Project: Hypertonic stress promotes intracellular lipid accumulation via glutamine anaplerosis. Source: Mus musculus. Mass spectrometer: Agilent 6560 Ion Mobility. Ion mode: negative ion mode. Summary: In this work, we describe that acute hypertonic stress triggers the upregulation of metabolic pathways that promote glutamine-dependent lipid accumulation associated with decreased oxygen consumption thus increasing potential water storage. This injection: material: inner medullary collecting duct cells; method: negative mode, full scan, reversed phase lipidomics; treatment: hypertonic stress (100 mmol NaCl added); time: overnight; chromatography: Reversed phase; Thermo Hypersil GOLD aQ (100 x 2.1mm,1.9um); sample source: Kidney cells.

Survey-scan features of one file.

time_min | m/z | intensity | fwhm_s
3.48 | 553.0208 | 9.6e3 | 48
3.48 | 333.0082 | 9.5e3 | 63
3.49 | 611.0285 | 1.2e4 | 37
3.49 | 661.0323 | 1.1e4 | 38
3.49 | 693.0351 | 1.1e4 | 37
3.49 | 286.9984 | 1.1e4 | 25
3.49 | 324.9984 | 1.1e4 | 34
3.49 | 397.0081 | 1.1e4 | 23
3.49 | 563.0231 | 1.1e4 | 44
3.49 | 419.0139 | 1.0e4 | 31
3.49 | 675.0351 | 1.0e4 | 40
3.49 | 387.0142 | 1.0e4 | 129
3.49 | 627.0296 | 9.5e3 | 43
3.49 | 264.9937 | 9.2e3 | 25
3.49 | 303.0022 | 9.1e3 | 10
3.49 | 701.0355 | 9.0e3 | 41
3.49 | 749.0422 | 8.9e3 | 42
3.49 | 837.0483 | 7.9e3 | 40
3.51 | 645.0300 | 1.1e4 | 35
3.51 | 492.3175 | 1.1e4 | 14
3.51 | 501.0169 | 1.1e4 | 38
3.51 | 471.0141 | 1.0e4 | 45
3.51 | 669.0327 | 1.0e4 | 40
3.51 | 413.0107 | 1.0e4 | 50
3.51 | 657.0334 | 9.8e3 | 39
3.51 | 641.0313 | 9.8e3 | 40
3.51 | 541.0223 | 9.6e3 | 48
3.51 | 425.0094 | 9.5e3 | 20
3.51 | 535.0190 | 9.5e3 | 39
3.51 | 367.0077 | 9.3e3 | 54
3.51 | 459.0138 | 9.2e3 | 34
3.51 | 689.0360 | 9.1e3 | 43
3.51 | 801.0457 | 7.9e3 | 42
3.52 | 483.0139 | 1.4e4 | 45
3.52 | 503.0167 | 1.1e4 | 43
3.52 | 495.0179 | 1.1e4 | 48
3.52 | 545.0223 | 1.1e4 | 47
3.52 | 439.0101 | 1.1e4 | 44
3.52 | 683.0336 | 1.0e4 | 39
3.52 | 427.0131 | 9.8e3 | 50
3.52 | 617.0268 | 9.7e3 | 39
3.52 | 671.0357 | 9.6e3 | 42
3.52 | 697.0356 | 9.3e3 | 38
3.52 | 329.0043 | 9.3e3 | 42
3.52 | 327.0018 | 8.1e3 | 19
3.54 | 479.0198 | 1.0e4 | 51
3.54 | 491.0149 | 9.9e3 | 28
3.54 | 679.0323 | 9.7e3 | 38
3.54 | 639.0297 | 9.3e3 | 27
3.54 | 779.0442 | 8.3e3 | 35
3.56 | 757.0411 | 1.0e4 | 36
3.56 | 605.0269 | 9.8e3 | 41
3.56 | 695.0338 | 9.6e3 | 38
3.56 | 731.0389 | 9.3e3 | 36
3.56 | 733.0382 | 9.1e3 | 40
3.56 | 685.0356 | 8.2e3 | 40
3.56 | 819.0464 | 7.9e3 | 41
3.57 | 561.0262 | 1.2e4 | 43
3.57 | 615.0287 | 1.2e4 | 37
3.57 | 663.0316 | 1.1e4 | 37
3.57 | 276.9948 | 9.9e3 | 70
3.57 | 727.0368 | 9.0e3 | 40
3.57 | 739.0403 | 9.0e3 | 42
3.57 | 717.0385 | 7.9e3 | 41
3.59 | 601.0264 | 1.3e4 | 37
3.59 | 597.0258 | 1.1e4 | 39
3.59 | 527.0211 | 1.1e4 | 46
3.59 | 513.0192 | 1.0e4 | 50
3.59 | 631.0272 | 9.9e3 | 38
3.59 | 621.0302 | 9.2e3 | 41
3.59 | 773.0423 | 9.1e3 | 44
3.59 | 699.0362 | 8.6e3 | 44
3.59 | 761.0416 | 8.3e3 | 44
3.59 | 853.0498 | 8.0e3 | 41
3.59 | 785.0453 | 7.9e3 | 41
3.59 | 781.0443 | 7.8e3 | 47
3.59 | 783.0434 | 7.8e3 | 45
3.61 | 547.0218 | 1.3e4 | 38
3.61 | 379.0064 | 1.2e4 | 17
3.61 | 533.0193 | 1.1e4 | 44
3.61 | 623.0304 | 1.0e4 | 38
3.61 | 571.0234 | 9.6e3 | 43
3.61 | 375.0040 | 8.9e3 | 18
3.61 | 284.9997 | 8.8e3 | 17
3.61 | 729.0378 | 8.8e3 | 38
3.61 | 302.9985 | 8.4e3 | 10
3.61 | 769.0445 | 8.3e3 | 46
3.61 | 777.0425 | 7.9e3 | 51
3.62 | 523.0178 | 1.1e4 | 43
3.62 | 585.0250 | 1.0e4 | 42
3.62 | 609.0282 | 1.0e4 | 35
3.62 | 625.0314 | 9.9e3 | 42
3.62 | 573.0242 | 9.6e3 | 42
3.62 | 489.0156 | 9.6e3 | 46
3.62 | 681.0332 | 9.6e3 | 40
3.62 | 673.0332 | 9.4e3 | 41
3.62 | 511.0214 | 9.0e3 | 19
3.62 | 521.0182 | 9.0e3 | 45
3.62 | 667.0329 | 8.9e3 | 40
3.62 | 635.0300 | 8.6e3 | 39
3.64 | 257.1756 | 1.2e4 | 15
3.64 | 559.0242 | 1.1e4 | 41
3.64 | 567.0224 | 1.1e4 | 39
3.64 | 651.0304 | 1.1e4 | 36
3.64 | 619.0269 | 1.1e4 | 35
3.64 | 447.0165 | 9.7e3 | 57
3.64 | 509.0202 | 9.6e3 | 45
3.64 | 705.0378 | 9.0e3 | 39
3.64 | 763.0418 | 8.4e3 | 41
3.66 | 599.0247 | 1.0e4 | 33
3.66 | 525.0220 | 9.4e3 | 46
3.66 | 539.0215 | 8.9e3 | 44
3.66 | 653.0328 | 8.7e3 | 43
3.66 | 755.0418 | 8.7e3 | 45
3.67 | 473.0115 | 1.3e4 | 41
3.67 | 593.0286 | 1.0e4 | 42
3.67 | 371.0062 | 9.4e3 | 18
3.67 | 721.0399 | 8.9e3 | 42
3.67 | 805.0446 | 8.5e3 | 42
3.67 | 767.0441 | 8.3e3 | 46
3.67 | 791.0433 | 7.9e3 | 38
3.69 | 467.0132 | 1.1e4 | 17
3.69 | 707.0369 | 9.3e3 | 41
3.69 | 241.0051 | 8.7e3 | 8
3.69 | 325.0008 | 8.3e3 | 16
3.69 | 813.0474 | 7.8e3 | 40
3.71 | 295.2275 | 1.3e4 | 14
3.71 | 586.3147 | 1.1e4 | 18
3.71 | 511.0179 | 1.1e4 | 12
3.71 | 543.0240 | 1.0e4 | 47
3.71 | 457.0129 | 1.0e4 | 46
3.71 | 419.0095 | 9.6e3 | 17
3.71 | 751.0414 | 8.5e3 | 44
3.72 | 493.0180 | 9.8e3 | 47
3.72 | 741.0381 | 9.1e3 | 41
3.72 | 857.0491 | 8.3e3 | 35
3.72 | 793.0453 | 7.8e3 | 35
3.74 | 789.0440 | 8.3e3 | 39
3.76 | 313.1677 | 1.5e4 | 14
3.76 | 194.0822 | 1.2e4 | 5
3.77 | 504.3177 | 2.4e4 | 14
3.79 | 271.1910 | 1.8e4 | 9
3.79 | 113.0605 | 1.2e4 | 49
3.84 | 421.2256 | 8.1e3 | 11
3.86 | 959.5961 | 1.2e4 | 11
3.86 | 499.3048 | 9.6e3 | 16
3.91 | 606.3853 | 1.1e4 | 14
3.92 | 245.1028 | 8.7e3 | 16
3.94 | 161.0454 | 1.8e4 | 14
3.94 | 1382.9973 | 1.1e4 | 11
3.94 | 159.0662 | 1.1e4 | 17
3.94 | 618.3854 | 8.6e3 | 14
3.94 | 273.0144 | 8.1e3 | 38
3.96 | 145.0504 | 2.1e4 | 15
3.96 | 528.2739 | 1.3e4 | 14
3.96 | 556.3290 | 1.2e4 | 14
3.96 | 481.2574 | 1.2e4 | 15
3.97 | 173.0452 | 1.9e4 | 16
3.97 | 174.9556 | 1.4e4 | 21
3.97 | 162.9826 | 1.1e4 | 44
3.99 | 452.2764 | 1.5e4 | 18
3.99 | 231.0871 | 1.0e4 | 19
3.99 | 620.4003 | 8.7e3 | 14
3.99 | 187.0608 | 8.2e3 | 17
3.99 | 1073.6638 | 8.1e3 | 14
4.01 | 929.6482 | 8.9e3 | 19
4.02 | 562.3156 | 1.3e4 | 20
4.02 | 215.0922 | 8.9e3 | 22
4.04 | 241.0093 | 9.9e3 | 25
4.06 | 285.2070 | 1.6e4 | 17
4.07 | 911.5963 | 1.5e4 | 14
4.07 | 265.1477 | 1.3e4 | 10
4.07 | 297.1533 | 9.9e3 | 14
4.09 | 321.2429 | 1.3e4 | 15
4.11 | 985.6120 | 2.5e4 | 13
4.11 | 1049.6646 | 9.5e3 | 9
4.11 | 150.0421 | 8.7e3 | 18
4.16 | 578.3535 | 9.4e3 | 10
4.17 | 552.3090 | 1.2e4 | 11
4.19 | 295.2276 | 2.1e4 | 14
4.19 | 566.3127 | 1.2e4 | 13
4.22 | 389.2555 | 2.5e4 | 9
4.24 | 961.6123 | 2.1e4 | 22
4.24 | 616.3284 | 1.6e4 | 13
4.24 | 297.2432 | 1.6e4 | 26
4.24 | 1017.5933 | 9.7e3 | 13
4.26 | 317.2114 | 9.3e3 | 12
4.27 | 595.2890 | 1.8e4 | 20
4.27 | 993.5936 | 1.7e4 | 11
4.27 | 1025.5626 | 1.1e4 | 10
4.27 | 359.0028 | 8.1e3 | 61
4.27 | 592.2663 | 7.9e3 | 18
4.30 | 299.2222 | 1.2e4 | 11
4.30 | 276.9966 | 7.9e3 | 6
4.32 | 528.3044 | 2.4e4 | 31
4.37 | 284.2231 | 9.4e3 | 9
4.37 | 298.9953 | 8.2e3 | 10
4.39 | 568.2656 | 1.6e4 | 18
4.39 | 347.2590 | 1.1e4 | 13
4.39 | 274.9966 | 8.3e3 | 10
4.40 | 1027.5773 | 8.0e3 | 12
4.42 | 1001.5626 | 2.0e4 | 14
4.44 | 504.3095 | 1.8e4 | 22
4.44 | 415.2710 | 1.1e4 | 12
4.44 | 514.3383 | 9.3e3 | 10
4.45 | 409.2370 | 1.2e4 | 11
4.45 | 466.2937 | 9.9e3 | 10
4.45 | 327.2532 | 8.3e3 | 16
4.54 | 571.2886 | 2.0e4 | 12
4.54 | 410.2664 | 8.5e3 | 9
4.55 | 269.2119 | 1.0e4 | 17
4.59 | 488.2786 | 1.3e4 | 18
4.60 | 534.3275 | 8.6e3 | 12
4.62 | 488.3222 | 1.5e4 | 10
4.64 | 559.3746 | 9.6e3 | 9
4.64 | 313.2382 | 9.3e3 | 18
4.64 | 298.9990 | 7.9e3 | 10
4.65 | 242.9893 | 8.4e3 | 50
4.65 | 369.0030 | 8.2e3 | 56
4.67 | 276.9964 | 8.6e3 | 28
4.70 | 506.2898 | 1.0e4 | 5
4.72 | 469.0217 | 7.9e3 | 28
4.77 | 464.2787 | 1.5e4 | 12
4.77 | 650.4031 | 1.0e4 | 12
4.79 | 417.2106 | 2.3e4 | 19
4.79 | 333.0095 | 7.9e3 | 36
4.80 | 146.9657 | 7.8e3 | 37
4.82 | 274.9971 | 7.9e3 | 48
4.84 | 241.0081 | 9.8e3 | 67
4.85 | 273.0109 | 8.7e3 | 53
4.89 | 433.0130 | 8.6e3 | 48
4.89 | 401.0075 | 8.0e3 | 12
4.90 | 550.3504 | 9.3e3 | 16
4.92 | 488.3588 | 8.4e3 | 11
4.95 | 623.3202 | 1.7e4 | 24
4.95 | 512.3361 | 1.6e4 | 12
4.97 | 997.6252 | 1.3e4 | 10
4.99 | 557.3212 | 1.4e4 | 12
5.00 | 608.3187 | 2.0e4 | 10
5.02 | 1023.6409 | 1.1e4 | 21
5.05 | 530.3187 | 1.7e4 | 12
5.07 | 947.6099 | 1.1e4 | 7
5.07 | 339.2902 | 9.5e3 | 11
5.10 | 617.3649 | 1.4e4 | 23
5.10 | 974.6283 | 1.3e4 | 14
5.12 | 538.3502 | 1.0e4 | 12
5.13 | 1030.6841 | 1.0e4 | 8
5.13 | 535.3056 | 8.4e3 | 31
5.15 | 973.6254 | 2.4e4 | 13
5.15 | 980.6694 | 2.4e4 | 8
5.15 | 641.3773 | 1.8e4 | 12
5.17 | 512.3618 | 1.7e4 | 10
5.17 | 1100.7739 | 1.1e4 | 8
5.17 | 1623.1260 | 9.7e3 | 8
5.18 | 634.3341 | 1.6e4 | 13
5.18 | 1093.7306 | 1.0e4 | 8
5.18 | 1616.0834 | 9.3e3 | 8
5.23 | 583.3347 | 1.2e4 | 15
5.23 | 1049.6561 | 1.0e4 | 13
5.25 | 423.3840 | 1.8e4 | 16
5.27 | 1013.7279 | 1.3e4 | 10
5.28 | 664.4184 | 1.2e4 | 12
5.32 | 553.3250 | 9.4e3 | 11
5.32 | 281.2485 | 7.7e3 | 22
5.33 | 271.2276 | 2.0e4 | 7
5.33 | 971.6812 | 8.5e3 | 6
5.33 | 557.3022 | 8.1e3 | 10
5.35 | 957.5958 | 2.3e4 | 8
5.35 | 546.2815 | 1.6e4 | 11
5.35 | 369.3005 | 9.2e3 | 12
5.37 | 242.9886 | 9.5e3 | 22
5.38 | 387.0132 | 8.1e3 | 34
5.38 | 276.9965 | 8.0e3 | 26
5.42 | 401.0066 | 9.3e3 | 10
5.43 | 264.9956 | 8.4e3 | 15
5.45 | 532.3431 | 1.2e4 | 18
5.45 | 713.3519 | 1.1e4 | 11
5.45 | 418.2940 | 8.1e3 | 8
5.45 | 359.0043 | 7.7e3 | 22
5.47 | 355.0102 | 8.1e3 | 15
5.47 | 369.0046 | 7.9e3 | 22
5.50 | 516.3105 | 1.6e4 | 22
5.52 | 1005.6863 | 8.0e3 | 6
5.53 | 594.3442 | 1.5e4 | 9
5.53 | 959.6462 | 1.1e4 | 11
5.57 | 543.3417 | 1.2e4 | 11
5.58 | 297.2433 | 1.6e4 | 18
5.58 | 282.9994 | 7.7e3 | 10
5.62 | 917.6355 | 1.8e4 | 8
5.62 | 491.3235 | 1.3e4 | 12
5.62 | 268.9990 | 9.4e3 | 9
5.63 | 1080.6716 | 1.0e4 | 8
5.67 | 600.3848 | 1.8e4 | 9
5.67 | 919.6502 | 1.1e4 | 9
5.67 | 694.4295 | 9.4e3 | 16
5.67 | 875.5876 | 8.1e3 | 7
5.70 | 943.6488 | 9.3e3 | 8
5.72 | 945.6659 | 1.7e4 | 8
5.72 | 877.6041 | 7.9e3 | 6
5.73 | 1059.7344 | 1.1e4 | 7
5.73 | 506.2864 | 9.1e3 | 8
5.75 | 466.2947 | 1.9e4 | 7
5.75 | 620.3586 | 8.8e3 | 11
5.75 | 244.9965 | 8.7e3 | 12
5.76 | 254.9874 | 8.6e3 | 21
5.78 | 580.3614 | 1.9e4 | 13
5.78 | 435.2881 | 1.1e4 | 11
5.80 | 517.3366 | 9.8e3 | 14
5.80 | 512.3325 | 9.3e3 | 8
5.81 | 276.9968 | 9.2e3 | 20
5.81 | 242.9887 | 9.1e3 | 30
5.83 | 286.9991 | 1.1e4 | 95
5.83 | 353.0069 | 8.1e3 | 49
5.85 | 511.3040 | 2.5e4 | 9
5.85 | 625.3364 | 9.1e3 | 19
5.85 | 335.0058 | 8.2e3 | 92
5.85 | 439.0136 | 7.9e3 | 29
5.86 | 227.2013 | 1.3e4 | 9
5.86 | 520.3843 | 8.9e3 | 7
5.86 | 379.0076 | 8.1e3 | 39
5.88 | 471.0181 | 8.1e3 | 28
5.88 | 299.0020 | 8.1e3 | 55
5.88 | 230.9998 | 7.9e3 | 11
5.90 | 532.3234 | 9.4e3 | 9
5.90 | 449.3125 | 8.5e3 | 8
5.90 | 371.0097 | 8.4e3 | 129
5.91 | 623.4156 | 1.8e4 | 10
5.91 | 395.2210 | 8.0e3 | 8
5.93 | 369.0033 | 9.1e3 | 34
5.93 | 465.0210 | 8.8e3 | 8
5.93 | 305.0082 | 8.1e3 | 8
5.93 | 445.0136 | 8.0e3 | 15
5.93 | 229.1961 | 7.7e3 | 7
5.95 | 492.3094 | 9.2e3 | 14
5.96 | 618.3772 | 2.4e4 | 22
5.96 | 327.0029 | 7.9e3 | 10
5.98 | 286.9950 | 9.2e3 | 9
6.00 | 216.9914 | 8.3e3 | 133
6.01 | 537.3196 | 1.4e4 | 17
6.01 | 453.3942 | 1.1e4 | 29
6.01 | 387.0141 | 8.4e3 | 28
6.03 | 305.0209 | 7.8e3 | 9
6.06 | 994.9362 | 1.2e4 | 20
6.06 | 337.0087 | 8.1e3 | 15
6.06 | 425.0132 | 7.8e3 | 115
6.08 | 352.1951 | 9.3e3 | 7
6.08 | 231.0043 | 7.8e3 | 34
6.10 | 475.3269 | 9.9e3 | 11
6.10 | 441.0120 | 8.9e3 | 110
6.10 | 276.9941 | 8.6e3 | 20
6.10 | 501.0214 | 8.3e3 | 131
6.10 | 573.0275 | 7.9e3 | 98
6.11 | 515.0215 | 8.7e3 | 96
6.11 | 299.2589 | 8.4e3 | 20
6.11 | 303.0054 | 7.7e3 | 15
6.15 | 336.9991 | 8.5e3 | 26
6.16 | 547.0244 | 9.1e3 | 147
6.16 | 283.0041 | 8.7e3 | 16
6.18 | 286.9994 | 1.0e4 | 7
6.18 | 545.0232 | 8.6e3 | 158
6.18 | 503.0189 | 8.1e3 | 113
6.18 | 411.0131 | 7.8e3 | 49
6.20 | 257.0029 | 9.1e3 | 155
6.20 | 387.0167 | 7.9e3 | 11
6.21 | 540.3661 | 2.1e4 | 11
6.21 | 381.3371 | 1.8e4 | 11
6.21 | 483.0177 | 9.8e3 | 86
6.21 | 407.0104 | 8.6e3 | 116
6.23 | 173.0453 | 9.2e3 | 32
6.23 | 451.0164 | 8.9e3 | 62
6.23 | 431.0138 | 8.8e3 | 110
6.25 | 636.3498 | 1.8e4 | 10
6.25 | 371.2183 | 1.1e4 | 11
6.25 | 359.0036 | 9.0e3 | 71
6.25 | 321.0079 | 8.4e3 | 68
6.25 | 379.0125 | 8.1e3 | 17
6.25 | 343.0047 | 8.0e3 | 71
6.25 | 429.0156 | 7.8e3 | 103
6.25 | 447.0154 | 7.8e3 | 9
6.26 | 585.3508 | 1.5e4 | 10
6.30 | 549.3635 | 1.1e4 | 9
6.31 | 286.9937 | 9.6e3 | 12
6.33 | 450.2989 | 8.3e3 | 20
6.33 | 367.0089 | 8.0e3 | 73
6.33 | 353.0079 | 8.0e3 | 33
6.35 | 267.0044 | 7.8e3 | 20
6.36 | 1003.6721 | 2.0e4 | 8
6.36 | 242.9915 | 9.1e3 | 10
6.36 | 276.9969 | 9.1e3 | 11
6.38 | 452.3141 | 9.3e3 | 11
6.41 | 548.2971 | 2.1e4 | 11
6.41 | 534.3562 | 1.9e4 | 12
6.41 | 1029.6878 | 1.3e4 | 8
6.43 | 419.0144 | 8.3e3 | 147
6.43 | 283.0033 | 8.0e3 | 21
6.48 | 343.0068 | 8.2e3 | 56
6.49 | 291.2331 | 1.8e4 | 8
6.51 | 719.5647 | 1.1e4 | 7
6.51 | 411.3477 | 1.0e4 | 13
6.51 | 692.4506 | 9.5e3 | 9
